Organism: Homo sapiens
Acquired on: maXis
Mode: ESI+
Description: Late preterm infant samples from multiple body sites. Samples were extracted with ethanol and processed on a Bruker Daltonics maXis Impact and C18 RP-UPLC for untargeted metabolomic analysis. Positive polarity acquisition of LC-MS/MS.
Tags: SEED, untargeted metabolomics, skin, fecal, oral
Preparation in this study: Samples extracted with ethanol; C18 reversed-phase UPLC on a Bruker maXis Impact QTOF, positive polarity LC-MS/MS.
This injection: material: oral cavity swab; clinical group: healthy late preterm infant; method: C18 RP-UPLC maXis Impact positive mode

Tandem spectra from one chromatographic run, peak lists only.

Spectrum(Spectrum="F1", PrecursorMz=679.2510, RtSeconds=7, mz_values=[337.105, 338.107, 365.136, 366.141], intensity_values=[0.50, 0.10, 1.00, 0.18])

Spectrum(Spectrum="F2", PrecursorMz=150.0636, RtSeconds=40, mz_values=[77.040, 95.050, 105.035, 106.038, 150.062], intensity_values=[0.13, 0.26, 1.00, 0.03, 0.05])

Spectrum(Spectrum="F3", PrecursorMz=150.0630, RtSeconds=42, mz_values=[77.040, 95.050, 105.036, 106.038], intensity_values=[0.16, 0.28, 1.00, 0.07])

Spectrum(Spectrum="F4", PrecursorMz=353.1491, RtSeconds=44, mz_values=[115.006, 133.018, 141.091, 151.028, 173.049, 189.044, 191.033, 191.059, 207.053, 209.070, 219.055, 220.060, 237.064, 307.141], intensity_values=[0.09, 0.12, 0.17, 0.12, 0.19, 0.26, 0.10, 0.79, 0.23, 0.75, 1.00, 0.09, 0.85, 0.10])

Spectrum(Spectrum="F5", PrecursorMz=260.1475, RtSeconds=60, mz_values=[107.086, 118.047, 125.097, 127.052, 144.063, 151.071, 162.082, 171.087, 173.050, 180.092, 199.066, 217.076, 218.080, 235.087], intensity_values=[0.07, 0.25, 0.11, 0.13, 0.23, 0.07, 0.16, 1.00, 0.06, 0.65, 0.28, 0.53, 0.06, 0.13])

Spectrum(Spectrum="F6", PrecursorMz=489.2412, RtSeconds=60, mz_values=[169.018, 187.030, 199.066, 205.040, 217.077, 223.051, 235.086, 311.119, 312.123, 329.129, 330.130, 331.136], intensity_values=[0.05, 0.14, 0.06, 0.23, 0.15, 0.07, 0.07, 0.32, 0.07, 1.00, 0.18, 0.04])

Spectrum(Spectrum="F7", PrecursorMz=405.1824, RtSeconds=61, mz_values=[105.034, 125.095, 149.062, 181.055, 199.064, 200.067, 217.077, 218.080, 227.062, 235.085, 245.071, 246.075, 263.082, 341.163], intensity_values=[0.03, 0.03, 0.07, 0.12, 0.43, 0.04, 1.00, 0.08, 0.08, 0.32, 0.74, 0.07, 0.42, 0.08])

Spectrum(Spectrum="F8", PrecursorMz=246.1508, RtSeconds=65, mz_values=[99.044, 114.092, 136.074, 142.073, 151.077, 154.084, 160.082, 170.049, 187.098, 188.063, 191.063, 199.069, 206.071, 217.074], intensity_values=[0.10, 0.28, 1.00, 0.14, 0.90, 0.08, 0.63, 0.15, 0.06, 0.28, 0.10, 0.08, 0.24, 0.18])

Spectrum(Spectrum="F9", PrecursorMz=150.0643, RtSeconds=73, mz_values=[77.040, 95.051, 105.036, 106.040], intensity_values=[0.19, 0.27, 1.00, 0.06])

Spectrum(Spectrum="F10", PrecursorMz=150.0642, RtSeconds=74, mz_values=[77.039, 95.051, 105.036, 106.040, 122.018], intensity_values=[0.27, 0.34, 1.00, 0.09, 0.03])

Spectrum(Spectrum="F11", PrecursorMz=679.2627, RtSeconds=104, mz_values=[337.109, 338.113, 365.141, 366.146], intensity_values=[0.55, 0.11, 1.00, 0.22])

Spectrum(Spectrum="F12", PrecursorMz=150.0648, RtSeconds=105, mz_values=[77.040, 95.051, 105.036, 106.039, 109.055], intensity_values=[0.20, 0.27, 1.00, 0.07, 0.07])

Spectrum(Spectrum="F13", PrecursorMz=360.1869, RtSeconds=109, mz_values=[105.036, 106.042, 153.059, 163.078, 164.082, 181.053, 245.042], intensity_values=[0.59, 0.06, 0.05, 1.00, 0.06, 0.42, 0.05])

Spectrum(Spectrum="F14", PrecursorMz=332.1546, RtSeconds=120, mz_values=[105.035, 149.062, 150.064], intensity_values=[0.27, 1.00, 0.10])

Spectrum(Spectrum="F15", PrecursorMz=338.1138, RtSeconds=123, mz_values=[105.036, 149.059, 179.003, 197.014, 217.049, 235.054, 240.172, 244.167, 267.059, 338.114], intensity_values=[0.49, 0.21, 0.20, 0.16, 0.19, 0.21, 0.24, 0.21, 0.20, 1.00])

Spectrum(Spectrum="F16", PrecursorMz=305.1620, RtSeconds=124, mz_values=[105.035, 107.087, 122.036, 123.046, 137.062, 138.065, 164.988, 181.069, 215.030, 305.162], intensity_values=[0.01, 0.01, 0.01, 0.01, 0.31, 0.03, 0.01, 0.01, 0.01, 1.00])

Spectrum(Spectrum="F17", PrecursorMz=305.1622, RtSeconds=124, mz_values=[105.035, 122.037, 137.062, 138.065, 153.072, 181.067, 193.071, 197.010, 215.024, 241.091, 305.162], intensity_values=[0.02, 0.02, 0.24, 0.03, 0.01, 0.01, 0.01, 0.01, 0.01, 0.01, 1.00])

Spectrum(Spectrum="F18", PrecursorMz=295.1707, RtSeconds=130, mz_values=[86.099, 91.055, 105.035, 119.051, 136.077, 137.082, 179.002, 187.008, 197.019, 215.028], intensity_values=[0.07, 0.21, 0.09, 0.23, 1.00, 0.06, 0.05, 0.04, 0.10, 0.13])

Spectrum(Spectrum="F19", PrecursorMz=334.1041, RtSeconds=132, mz_values=[105.036, 149.063, 150.066], intensity_values=[0.29, 1.00, 0.10])

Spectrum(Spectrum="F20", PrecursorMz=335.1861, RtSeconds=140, mz_values=[95.052, 105.036, 106.041, 137.063, 149.063, 150.066, 151.042, 167.074, 168.079, 183.084, 197.020, 211.082, 215.028, 268.173], intensity_values=[0.05, 0.34, 0.09, 0.52, 1.00, 0.53, 0.05, 0.54, 0.06, 0.05, 0.06, 0.05, 0.06, 0.05])

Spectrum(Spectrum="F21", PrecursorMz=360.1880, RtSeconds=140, mz_values=[85.031, 87.043, 105.036, 126.065, 140.049, 151.039, 153.058, 163.079, 164.082, 171.067, 181.053, 182.056, 201.049], intensity_values=[0.03, 0.03, 0.58, 0.03, 0.05, 0.04, 0.07, 0.61, 0.04, 0.03, 1.00, 0.11, 0.03])

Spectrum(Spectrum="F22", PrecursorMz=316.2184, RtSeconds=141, mz_values=[81.072, 102.094, 105.036, 115.041, 123.120, 128.110, 149.063, 150.066, 316.219], intensity_values=[0.04, 0.31, 0.40, 0.05, 0.11, 0.04, 1.00, 0.11, 0.08])

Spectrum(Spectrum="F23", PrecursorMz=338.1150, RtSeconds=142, mz_values=[110.073, 130.091, 149.063, 151.043, 163.081, 185.085, 215.027, 217.079, 240.178, 244.172, 261.069, 338.113], intensity_values=[0.23, 0.20, 0.27, 0.16, 0.17, 0.26, 0.17, 0.33, 0.47, 0.17, 0.18, 1.00])

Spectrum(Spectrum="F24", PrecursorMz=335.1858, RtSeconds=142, mz_values=[86.100, 105.036, 106.039, 137.062, 149.063, 150.066, 151.071, 167.074, 168.076, 175.123, 215.026, 219.057, 261.070, 271.102], intensity_values=[0.11, 0.42, 0.15, 0.69, 1.00, 0.73, 0.05, 0.55, 0.06, 0.05, 0.08, 0.06, 0.08, 0.06])

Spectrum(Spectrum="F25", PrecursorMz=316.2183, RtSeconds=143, mz_values=[102.094, 105.036, 115.041, 123.120, 128.110, 149.063, 150.067, 316.218], intensity_values=[0.37, 0.38, 0.04, 0.15, 0.04, 1.00, 0.11, 0.07])

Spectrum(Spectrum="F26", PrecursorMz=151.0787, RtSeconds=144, mz_values=[77.041, 95.052, 105.037, 106.040, 149.063], intensity_values=[0.41, 0.53, 1.00, 0.23, 0.17])

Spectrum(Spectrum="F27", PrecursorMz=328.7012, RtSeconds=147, mz_values=[84.083, 86.097, 105.035, 126.058, 130.089, 147.115, 149.063, 244.171, 252.119], intensity_values=[0.04, 0.05, 0.29, 0.03, 0.03, 0.05, 1.00, 0.17, 0.03])

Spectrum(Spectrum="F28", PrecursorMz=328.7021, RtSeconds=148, mz_values=[104.056, 105.036, 107.052, 130.087, 147.116, 149.063, 149.101, 173.064, 175.092, 195.097, 226.159, 233.088, 244.171, 252.115], intensity_values=[0.05, 0.27, 0.34, 0.03, 0.06, 1.00, 0.08, 0.08, 0.04, 0.03, 0.04, 0.04, 0.11, 0.03])

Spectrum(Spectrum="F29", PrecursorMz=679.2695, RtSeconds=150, mz_values=[337.113, 338.115, 365.145, 366.148, 367.148], intensity_values=[0.56, 0.07, 1.00, 0.22, 0.04])

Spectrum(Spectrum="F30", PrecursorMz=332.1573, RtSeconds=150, mz_values=[105.036, 149.063, 150.067, 252.119], intensity_values=[0.27, 1.00, 0.10, 0.05])

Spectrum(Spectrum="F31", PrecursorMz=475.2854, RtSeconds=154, mz_values=[86.099, 101.074, 129.106, 147.116, 185.097, 199.185, 200.189, 227.181, 230.119, 230.155, 294.153, 313.159, 331.201, 395.205], intensity_values=[0.87, 0.13, 0.19, 0.13, 0.12, 1.00, 0.14, 0.30, 0.28, 0.20, 0.18, 0.16, 0.17, 0.22])

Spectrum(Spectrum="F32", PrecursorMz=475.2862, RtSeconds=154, mz_values=[86.099, 129.105, 147.116, 185.097, 199.186, 200.189, 212.110, 227.181, 230.117, 230.155, 251.129, 294.154, 331.204, 395.209], intensity_values=[1.00, 0.28, 0.25, 0.17, 0.98, 0.20, 0.17, 0.27, 0.28, 0.19, 0.17, 0.28, 0.22, 0.24])

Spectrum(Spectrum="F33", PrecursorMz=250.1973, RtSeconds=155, mz_values=[81.073, 84.083, 93.073, 95.088, 102.094, 116.111, 123.119, 215.028], intensity_values=[0.21, 0.29, 0.12, 0.18, 0.61, 1.00, 0.38, 0.11])

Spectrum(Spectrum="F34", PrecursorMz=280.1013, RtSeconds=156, mz_values=[92.052, 93.057, 108.047, 109.050, 110.063, 122.075, 124.090, 125.093, 156.016, 157.018, 186.038, 204.049, 205.052, 213.119], intensity_values=[0.35, 0.04, 0.59, 0.05, 0.06, 0.07, 1.00, 0.08, 0.53, 0.04, 0.14, 0.62, 0.06, 0.20])

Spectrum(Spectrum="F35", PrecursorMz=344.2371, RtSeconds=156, mz_values=[87.047, 89.063, 90.065, 105.037, 106.040, 133.089, 134.092, 163.079, 164.083, 177.117, 239.155, 283.185, 327.210, 328.212], intensity_values=[0.04, 0.90, 0.06, 0.78, 0.08, 1.00, 0.08, 0.78, 0.15, 0.25, 0.05, 0.05, 0.17, 0.05])

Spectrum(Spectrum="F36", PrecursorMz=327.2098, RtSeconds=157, mz_values=[86.099, 89.063, 90.066, 98.980, 105.072, 133.090, 147.119, 177.116, 201.047, 244.172, 279.099, 307.160, 325.171], intensity_values=[0.08, 1.00, 0.06, 0.05, 0.05, 0.57, 0.05, 0.11, 0.04, 0.06, 0.04, 0.06, 0.42])

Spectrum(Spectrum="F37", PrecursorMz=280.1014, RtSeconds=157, mz_values=[92.052, 93.057, 95.063, 108.047, 109.051, 110.063, 122.075, 124.090, 125.093, 156.016, 186.038, 204.049, 205.051, 213.119], intensity_values=[0.36, 0.04, 0.04, 0.60, 0.04, 0.06, 0.08, 1.00, 0.08, 0.48, 0.15, 0.59, 0.05, 0.19])

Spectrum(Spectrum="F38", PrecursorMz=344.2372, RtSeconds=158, mz_values=[87.047, 89.062, 105.036, 106.037, 107.073, 123.047, 133.090, 134.092, 163.079, 164.082, 177.117, 327.210], intensity_values=[0.05, 1.00, 0.67, 0.04, 0.05, 0.05, 0.75, 0.05, 0.86, 0.10, 0.14, 0.10])

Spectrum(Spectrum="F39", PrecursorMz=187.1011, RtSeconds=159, mz_values=[67.057, 77.042, 79.057, 81.072, 82.075, 93.073, 95.050, 95.089, 103.059, 105.046, 105.072, 123.083, 143.074, 151.079], intensity_values=[0.15, 0.05, 0.30, 0.44, 0.05, 0.07, 0.06, 1.00, 0.05, 0.10, 0.32, 0.78, 0.05, 0.06])

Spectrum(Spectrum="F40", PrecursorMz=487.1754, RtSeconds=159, mz_values=[209.084, 210.087, 301.081, 302.083, 303.077], intensity_values=[0.34, 0.06, 1.00, 0.14, 0.04])

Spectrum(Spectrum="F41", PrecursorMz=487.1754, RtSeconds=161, mz_values=[105.036, 137.061, 207.107, 209.083, 210.085, 231.062, 241.147, 243.060, 261.072, 281.140, 283.165, 301.081, 302.083, 303.076], intensity_values=[0.10, 0.05, 0.05, 0.42, 0.06, 0.05, 0.07, 0.07, 0.09, 0.18, 0.11, 1.00, 0.18, 0.07])

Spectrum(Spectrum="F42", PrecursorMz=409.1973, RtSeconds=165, mz_values=[105.036, 105.071, 120.084, 124.044, 135.087, 164.112, 230.147, 268.087, 285.074, 323.208, 391.205, 392.209, 393.212, 409.198], intensity_values=[0.03, 0.04, 0.04, 0.03, 0.04, 0.05, 0.04, 0.05, 0.03, 0.07, 0.44, 0.10, 0.04, 1.00])

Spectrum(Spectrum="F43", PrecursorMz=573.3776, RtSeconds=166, mz_values=[86.099, 130.053, 147.080, 199.186, 200.189, 201.128, 227.181, 228.185, 248.131, 249.134, 326.253, 329.190, 347.201, 427.304], intensity_values=[0.19, 0.16, 0.63, 0.79, 0.11, 0.16, 0.82, 0.12, 1.00, 0.11, 0.15, 0.11, 0.21, 0.11])

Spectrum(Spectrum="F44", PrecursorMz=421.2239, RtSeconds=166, mz_values=[86.099, 133.035, 147.049, 150.063, 157.138, 173.133, 174.136, 175.095, 180.994, 181.055, 185.132, 201.129, 221.100, 272.166], intensity_values=[0.15, 0.08, 0.04, 0.28, 0.05, 1.00, 0.11, 0.05, 0.13, 0.04, 0.04, 0.23, 0.15, 0.03])

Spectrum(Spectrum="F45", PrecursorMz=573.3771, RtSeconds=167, mz_values=[86.099, 130.054, 147.080, 199.186, 200.189, 201.128, 227.182, 228.184, 230.120, 231.104, 248.131, 249.134, 326.253, 347.202], intensity_values=[0.26, 0.19, 0.74, 0.93, 0.11, 0.17, 0.84, 0.12, 0.11, 0.13, 1.00, 0.11, 0.13, 0.17])

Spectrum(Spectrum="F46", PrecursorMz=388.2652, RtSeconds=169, mz_values=[89.063, 90.067, 107.073, 120.084, 131.073, 133.089, 134.095, 177.118, 188.097, 283.183, 327.209, 371.238], intensity_values=[0.94, 0.07, 0.04, 0.06, 0.03, 1.00, 0.08, 0.35, 0.03, 0.04, 0.05, 0.16])

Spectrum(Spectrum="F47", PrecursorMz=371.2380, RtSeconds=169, mz_values=[89.063, 93.075, 105.037, 133.089, 134.093, 136.079, 149.064, 177.117, 197.015, 204.108, 233.080, 245.075, 285.075, 369.206], intensity_values=[1.00, 0.04, 0.08, 0.63, 0.06, 0.13, 0.10, 0.28, 0.04, 0.04, 0.06, 0.05, 0.04, 0.05])

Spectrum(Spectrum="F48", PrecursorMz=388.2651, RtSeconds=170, mz_values=[87.048, 89.063, 90.068, 107.075, 110.073, 133.090, 134.092, 149.063, 177.117, 327.209, 371.235], intensity_values=[0.03, 1.00, 0.03, 0.03, 0.03, 0.90, 0.04, 0.03, 0.22, 0.03, 0.10])

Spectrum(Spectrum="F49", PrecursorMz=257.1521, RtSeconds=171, mz_values=[70.068, 83.063, 86.099, 93.048, 103.058, 110.074, 111.079, 120.084, 121.087, 166.066, 178.139, 188.150, 234.128, 235.126], intensity_values=[0.11, 0.05, 0.18, 0.07, 0.06, 1.00, 0.09, 0.21, 0.04, 0.09, 0.08, 0.04, 0.05, 0.11])

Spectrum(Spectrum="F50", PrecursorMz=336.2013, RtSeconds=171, mz_values=[72.084, 105.035, 106.042, 110.075, 120.084, 121.090, 143.122, 144.126, 149.064, 150.067, 166.091, 167.096, 171.118, 215.027], intensity_values=[0.43, 0.07, 0.03, 0.08, 0.47, 0.03, 1.00, 0.09, 0.08, 0.05, 0.38, 0.04, 0.10, 0.04])

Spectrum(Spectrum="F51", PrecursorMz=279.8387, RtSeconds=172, mz_values=[70.068, 86.099, 110.074, 111.077, 124.090, 148.091, 153.107, 157.138, 166.066, 175.123, 178.139, 223.162, 265.148, 269.112], intensity_values=[0.23, 0.40, 1.00, 0.10, 0.14, 0.11, 0.16, 0.15, 0.09, 0.19, 0.28, 0.20, 0.08, 0.17])

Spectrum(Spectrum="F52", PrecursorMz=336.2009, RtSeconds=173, mz_values=[72.085, 105.037, 110.074, 120.084, 143.122, 144.123, 149.063, 150.069, 151.070, 164.113, 166.091, 212.136, 234.130, 263.146], intensity_values=[0.35, 0.18, 0.14, 0.73, 1.00, 0.08, 0.15, 0.12, 0.09, 0.10, 0.26, 0.09, 0.13, 0.09])

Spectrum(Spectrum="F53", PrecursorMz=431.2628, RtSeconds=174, mz_values=[86.099, 132.106, 141.070, 157.139, 159.081, 183.119, 187.076, 201.129, 202.132, 203.146, 229.125, 230.127, 254.156, 300.164], intensity_values=[0.92, 0.63, 0.09, 0.14, 0.91, 0.13, 0.42, 0.64, 0.10, 0.40, 1.00, 0.11, 0.09, 0.17])

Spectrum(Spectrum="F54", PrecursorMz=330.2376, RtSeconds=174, mz_values=[105.037, 115.042, 116.111, 123.121, 142.128, 149.064, 150.067, 330.239], intensity_values=[0.29, 0.04, 0.27, 0.08, 0.04, 1.00, 0.05, 0.03])

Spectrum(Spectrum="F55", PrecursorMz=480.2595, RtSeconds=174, mz_values=[86.098, 120.085, 121.088, 133.064, 201.129, 207.118, 235.114, 239.133, 251.131, 263.108, 265.147, 267.127, 280.134, 363.664], intensity_values=[0.13, 1.00, 0.14, 0.17, 0.14, 0.54, 0.25, 0.34, 0.15, 0.19, 0.11, 0.14, 0.26, 0.13])

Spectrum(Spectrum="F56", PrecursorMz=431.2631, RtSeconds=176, mz_values=[86.100, 132.106, 141.071, 151.043, 157.138, 159.081, 183.117, 187.077, 201.128, 203.146, 229.125, 230.128, 254.161, 300.163], intensity_values=[0.93, 0.62, 0.14, 0.12, 0.12, 1.00, 0.16, 0.41, 0.58, 0.45, 0.99, 0.14, 0.09, 0.12])

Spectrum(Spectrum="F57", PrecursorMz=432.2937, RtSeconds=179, mz_values=[87.045, 89.063, 90.066, 131.075, 133.090, 134.094, 177.118, 221.144, 231.061, 249.074, 371.238, 415.267], intensity_values=[0.05, 0.93, 0.04, 0.03, 1.00, 0.06, 0.32, 0.05, 0.05, 0.08, 0.04, 0.13])

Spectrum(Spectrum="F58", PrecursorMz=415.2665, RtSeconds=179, mz_values=[89.063, 133.090, 134.095, 136.078, 177.118, 202.112, 216.130, 223.116, 231.061, 239.132, 240.136, 241.109, 249.073, 341.229], intensity_values=[1.00, 0.61, 0.05, 0.05, 0.16, 0.08, 0.05, 0.06, 0.06, 0.42, 0.06, 0.09, 0.10, 0.05])

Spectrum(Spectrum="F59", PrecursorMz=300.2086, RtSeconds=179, mz_values=[81.073, 84.084, 99.047, 102.095, 115.042, 123.121, 128.111, 145.055, 159.070, 202.113, 213.050, 216.129, 231.060, 249.071], intensity_values=[0.20, 0.15, 0.12, 1.00, 0.14, 0.49, 0.09, 0.45, 0.30, 0.94, 0.16, 0.32, 0.43, 0.29])

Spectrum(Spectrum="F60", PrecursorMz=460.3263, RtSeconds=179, mz_values=[89.063, 133.090, 136.081, 213.050, 229.081, 231.060, 247.093, 249.072, 250.075, 283.159, 287.090, 305.100, 306.104, 415.266], intensity_values=[0.06, 0.10, 0.24, 0.12, 0.07, 0.31, 0.19, 0.43, 0.05, 0.07, 0.36, 1.00, 0.12, 0.06])

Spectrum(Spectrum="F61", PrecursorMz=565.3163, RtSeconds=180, mz_values=[86.099, 143.122, 157.102, 171.118, 228.141, 237.094, 249.073, 262.078, 270.189, 279.107, 285.164, 296.133, 337.115, 387.145], intensity_values=[0.70, 0.35, 0.35, 0.27, 0.27, 0.43, 0.53, 0.60, 0.28, 0.77, 0.27, 1.00, 0.31, 0.40])

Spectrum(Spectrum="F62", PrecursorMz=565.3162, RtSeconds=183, mz_values=[86.099, 167.076, 217.091, 219.108, 231.111, 249.080, 251.135, 253.151, 262.079, 279.107, 296.133, 323.154, 337.115, 338.119], intensity_values=[0.19, 0.28, 0.09, 0.10, 0.08, 0.16, 0.13, 0.10, 0.09, 0.15, 0.17, 0.14, 1.00, 0.18])

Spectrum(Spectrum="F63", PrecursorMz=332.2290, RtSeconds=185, mz_values=[86.100, 105.037, 128.111, 149.064, 150.068, 173.134, 174.137], intensity_values=[0.44, 0.19, 0.11, 0.79, 0.07, 1.00, 0.07])

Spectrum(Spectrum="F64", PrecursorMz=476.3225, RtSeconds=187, mz_values=[87.046, 89.063, 90.066, 131.074, 133.090, 134.094, 177.118, 178.120, 221.144, 249.118, 265.147, 267.164, 459.296, 460.300], intensity_values=[0.04, 0.87, 0.06, 0.03, 1.00, 0.07, 0.42, 0.04, 0.06, 0.04, 0.04, 0.04, 0.16, 0.03])

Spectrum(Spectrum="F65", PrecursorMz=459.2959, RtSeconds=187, mz_values=[89.063, 133.090, 137.065, 151.082, 163.081, 167.074, 177.119, 217.093, 233.080, 247.096, 249.120, 261.117, 299.140, 457.264], intensity_values=[1.00, 0.88, 0.21, 0.07, 0.05, 0.09, 0.30, 0.07, 0.07, 0.07, 0.16, 0.07, 0.06, 0.06])

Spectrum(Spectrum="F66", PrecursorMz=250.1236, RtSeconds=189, mz_values=[128.066, 129.074, 131.090, 141.075, 142.082, 144.062, 145.069, 157.070, 159.086, 170.078, 171.085, 187.082, 203.077, 204.085], intensity_values=[0.37, 0.84, 0.31, 0.47, 0.27, 0.50, 0.28, 0.56, 1.00, 0.45, 0.29, 0.38, 0.51, 0.54])

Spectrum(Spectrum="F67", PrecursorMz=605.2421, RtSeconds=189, mz_values=[167.076, 181.103, 249.120, 250.125, 251.127, 291.130, 293.145, 323.157, 337.116, 365.149, 366.145, 445.199, 495.168, 605.241], intensity_values=[0.08, 0.09, 0.15, 0.07, 0.03, 0.16, 0.04, 0.03, 0.09, 0.12, 0.02, 0.13, 0.04, 1.00])

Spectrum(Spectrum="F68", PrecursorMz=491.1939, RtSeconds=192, mz_values=[97.032, 103.044, 127.043, 145.054, 149.064, 153.060, 185.087, 185.171, 186.091, 251.104, 265.113, 265.149, 267.167, 275.097], intensity_values=[0.12, 0.12, 0.33, 0.15, 0.10, 0.31, 1.00, 0.17, 0.14, 0.10, 0.14, 0.22, 0.37, 0.11])

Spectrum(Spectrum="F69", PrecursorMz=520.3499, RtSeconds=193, mz_values=[87.048, 89.063, 90.067, 131.075, 133.090, 134.093, 175.103, 177.118, 178.120, 219.108, 221.145, 337.115, 503.324, 504.322], intensity_values=[0.05, 0.64, 0.04, 0.03, 1.00, 0.07, 0.03, 0.40, 0.05, 0.06, 0.07, 0.06, 0.22, 0.06])

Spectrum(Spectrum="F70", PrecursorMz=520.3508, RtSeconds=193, mz_values=[87.048, 89.063, 90.066, 131.075, 133.090, 134.094, 175.104, 177.118, 178.120, 219.109, 221.145, 337.119, 503.324, 504.322], intensity_values=[0.06, 0.81, 0.05, 0.05, 1.00, 0.12, 0.05, 0.41, 0.04, 0.04, 0.06, 0.05, 0.16, 0.04])

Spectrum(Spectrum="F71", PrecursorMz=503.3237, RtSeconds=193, mz_values=[87.047, 89.063, 90.068, 133.090, 161.069, 173.134, 177.119, 181.057, 185.171, 261.116, 265.114, 265.149, 291.132, 295.160], intensity_values=[0.06, 0.93, 0.07, 1.00, 0.06, 0.08, 0.30, 0.06, 0.06, 0.07, 0.17, 0.13, 0.07, 0.06])

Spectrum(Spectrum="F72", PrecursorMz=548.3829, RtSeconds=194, mz_values=[133.091, 149.063, 177.117, 181.054, 233.087, 265.114, 265.151, 307.161, 323.157, 337.115, 338.119, 339.124, 365.140, 503.323], intensity_values=[0.21, 0.05, 0.07, 0.08, 0.10, 0.08, 0.08, 0.28, 0.21, 1.00, 0.14, 0.08, 0.05, 0.08])

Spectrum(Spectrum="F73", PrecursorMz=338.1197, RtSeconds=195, mz_values=[105.037, 119.089, 123.050, 133.069, 149.068, 151.082, 219.064, 223.096, 229.081, 231.094, 247.097, 323.191, 338.119], intensity_values=[0.24, 0.28, 0.19, 0.19, 0.23, 0.22, 0.17, 0.17, 0.26, 0.32, 0.37, 0.25, 1.00])

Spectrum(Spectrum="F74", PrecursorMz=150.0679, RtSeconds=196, mz_values=[77.042, 93.073, 95.053, 105.039, 106.043], intensity_values=[0.16, 0.03, 0.38, 1.00, 0.06])

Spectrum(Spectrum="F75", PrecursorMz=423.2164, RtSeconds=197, mz_values=[131.052, 133.070, 151.045, 167.076, 168.078, 180.998, 181.055, 181.094, 187.083, 193.090, 219.109, 249.121, 421.203, 423.214], intensity_values=[0.05, 0.05, 0.07, 1.00, 0.09, 0.10, 0.11, 0.06, 0.10, 0.12, 0.05, 0.33, 0.05, 0.18])

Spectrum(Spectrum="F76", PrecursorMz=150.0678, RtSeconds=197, mz_values=[77.042, 95.053, 96.055, 105.039, 106.041, 116.065], intensity_values=[0.25, 0.27, 0.04, 1.00, 0.09, 0.03])

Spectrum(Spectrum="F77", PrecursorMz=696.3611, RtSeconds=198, mz_values=[159.097, 171.119, 228.142, 260.148, 288.144, 311.183, 327.157, 329.193, 351.146, 368.174, 487.284, 497.268, 515.280, 696.361], intensity_values=[1.00, 0.40, 0.32, 0.22, 0.21, 0.30, 0.21, 0.42, 0.73, 0.58, 0.25, 0.26, 0.20, 0.33])

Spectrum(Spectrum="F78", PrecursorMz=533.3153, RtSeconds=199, mz_values=[72.085, 86.100, 129.107, 136.080, 147.118, 185.171, 186.175, 213.168, 229.126, 310.187, 332.123, 425.218, 445.209, 526.273], intensity_values=[0.18, 0.32, 0.13, 0.28, 0.21, 1.00, 0.15, 0.73, 0.13, 0.39, 0.13, 0.11, 0.11, 0.16])

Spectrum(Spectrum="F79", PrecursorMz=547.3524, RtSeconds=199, mz_values=[89.063, 133.091, 134.095, 177.120, 181.057, 233.087, 249.123, 267.166, 285.141, 301.108, 307.163, 319.116, 337.117, 338.120], intensity_values=[0.99, 1.00, 0.13, 0.24, 0.10, 0.14, 0.12, 0.28, 0.33, 0.18, 0.28, 0.27, 0.88, 0.24])

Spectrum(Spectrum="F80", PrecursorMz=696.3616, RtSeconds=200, mz_values=[143.123, 159.097, 171.119, 228.142, 260.148, 288.145, 311.183, 327.157, 329.194, 351.146, 368.174, 487.284, 497.269, 696.361], intensity_values=[0.18, 1.00, 0.38, 0.31, 0.22, 0.20, 0.29, 0.16, 0.35, 0.71, 0.51, 0.18, 0.21, 0.26])

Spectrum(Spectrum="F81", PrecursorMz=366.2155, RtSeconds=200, mz_values=[86.100, 87.060, 87.103, 120.085, 128.111, 166.093, 173.135, 174.138], intensity_values=[0.28, 0.03, 0.03, 0.18, 0.10, 0.08, 1.00, 0.09])

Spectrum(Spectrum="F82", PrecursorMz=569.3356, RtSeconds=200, mz_values=[86.099, 181.055, 249.120, 250.124, 267.166, 268.168, 283.162, 301.142, 307.160, 323.157, 325.168, 329.141, 337.116, 569.333], intensity_values=[0.02, 0.04, 0.14, 0.02, 0.18, 0.03, 0.02, 0.06, 0.03, 0.08, 0.03, 0.08, 0.02, 1.00])

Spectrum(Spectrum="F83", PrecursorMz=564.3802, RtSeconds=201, mz_values=[127.115, 133.090, 143.123, 151.117, 166.092, 171.119, 181.056, 209.160, 227.172, 249.121, 267.165, 321.143, 323.155, 337.119], intensity_values=[0.28, 0.38, 0.39, 0.29, 0.44, 0.30, 0.23, 0.48, 0.30, 0.27, 1.00, 0.31, 0.35, 0.34])

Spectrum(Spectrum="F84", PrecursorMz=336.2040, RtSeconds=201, mz_values=[86.100, 87.103, 120.085, 121.088, 143.123, 144.127, 166.092, 171.118], intensity_values=[0.71, 0.04, 0.66, 0.07, 1.00, 0.07, 0.21, 0.04])

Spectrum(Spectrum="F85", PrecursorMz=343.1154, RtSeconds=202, mz_values=[105.037, 135.084, 137.065, 140.051, 151.080, 153.062, 163.082, 164.085, 171.069, 177.096, 181.056, 182.060, 299.098, 341.204], intensity_values=[0.73, 0.05, 0.20, 0.14, 0.05, 0.08, 0.74, 0.08, 0.05, 0.05, 1.00, 0.10, 0.04, 0.05])

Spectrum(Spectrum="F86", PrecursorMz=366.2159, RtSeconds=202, mz_values=[86.101, 105.039, 109.068, 120.085, 128.110, 137.064, 157.106, 166.092, 173.134, 174.140, 181.055, 201.132, 349.210, 366.213], intensity_values=[0.41, 0.10, 0.06, 0.29, 0.09, 0.14, 0.06, 0.09, 1.00, 0.09, 0.12, 0.05, 0.08, 0.08])

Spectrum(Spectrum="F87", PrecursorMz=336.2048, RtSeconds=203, mz_values=[86.100, 87.104, 105.038, 107.054, 120.085, 121.088, 126.060, 143.123, 144.127, 149.065, 150.070, 166.092, 171.119, 271.139], intensity_values=[0.73, 0.04, 0.05, 0.04, 0.73, 0.06, 0.06, 1.00, 0.10, 0.09, 0.05, 0.20, 0.04, 0.04])

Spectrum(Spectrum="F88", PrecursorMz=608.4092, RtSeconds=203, mz_values=[87.048, 89.063, 131.074, 133.091, 134.095, 175.102, 177.118, 221.146, 267.166, 268.169, 365.148, 591.381, 592.386, 608.409], intensity_values=[0.05, 0.54, 0.07, 1.00, 0.06, 0.06, 0.43, 0.10, 0.72, 0.07, 0.08, 0.24, 0.08, 0.09])

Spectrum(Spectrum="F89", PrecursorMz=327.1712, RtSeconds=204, mz_values=[103.058, 131.054, 133.070, 135.086, 137.065, 145.070, 151.081, 163.081, 203.066, 229.083, 247.094, 283.132, 301.143, 325.210], intensity_values=[0.07, 0.16, 0.14, 0.07, 1.00, 0.07, 0.13, 0.33, 0.14, 0.11, 0.16, 0.11, 0.23, 0.13])

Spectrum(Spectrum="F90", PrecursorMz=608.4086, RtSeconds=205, mz_values=[89.063, 133.091, 175.103, 177.119, 267.167, 268.169, 291.131, 337.116, 363.157, 365.153, 365.203, 367.188, 367.222, 591.384], intensity_values=[0.17, 0.30, 0.04, 0.14, 1.00, 0.12, 0.04, 0.04, 0.05, 0.10, 0.03, 0.05, 0.03, 0.07])

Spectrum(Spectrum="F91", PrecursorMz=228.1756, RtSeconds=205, mz_values=[81.074, 93.074, 95.054, 95.090, 97.068, 105.073, 107.090, 109.106, 123.085, 123.121, 125.100, 133.106, 149.138, 151.118], intensity_values=[0.24, 0.31, 0.27, 0.38, 0.47, 0.26, 0.47, 0.72, 1.00, 0.24, 0.30, 0.43, 0.32, 0.91])
